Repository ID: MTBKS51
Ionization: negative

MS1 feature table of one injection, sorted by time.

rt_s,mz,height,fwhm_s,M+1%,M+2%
265,102.952,1.5e1,5,-,-
265,117.930,5.1e0,7,-,-
265,579.148,3.0e0,6,-,-
266,134.987,1.1e1,7,-,-
266,145.934,7.1e0,4,-,-
266,740.215,3.7e1,3,-,-
266,419.145,3.4e1,3,-,-
266,359.156,3.0e1,3,-,-
266,881.230,3.0e0,4,-,-
267,777.276,2.7e1,6,-,-
267,102.950,1.9e1,5,-,-
268,617.261,2.2e1,3,-,-
268,125.874,8.1e0,3,-,-
270,183.018,1.4e1,18,-,-
271,578.983,4.2e1,4,27,-
271,980.101,3.7e1,3,-,-
271,495.061,3.1e1,3,-,-
271,512.079,1.8e1,3,-,-
271,184.870,1.2e1,3,-,-
271,926.141,2.6e1,2,-,-
271,978.108,2.3e1,2,-,-
271,331.026,2.1e1,4,-,-
271,534.992,1.8e1,3,-,-
271,1027.295,1.0e1,3,-,-
271,476.036,8.7e0,6,-,-
271,128.935,8.1e0,4,-,-
271,481.484,6.1e0,3,-,-
272,285.001,3.0e1,4,-,-
272,259.018,2.8e1,4,-,-
272,154.055,2.8e1,3,-,-
272,332.020,2.2e1,2,-,-
272,627.957,1.2e1,5,-,-
273,137.007,3.2e1,7,-,-
274,581.192,2.7e1,4,-,-
275,206.974,1.6e1,3,-,-
276,146.942,8.8e0,7,-,-
276,695.097,2.8e1,4,-,-
276,102.946,1.2e1,6,-,-
277,793.004,2.4e1,3,-,-
277,100.932,9.1e0,5,-,-
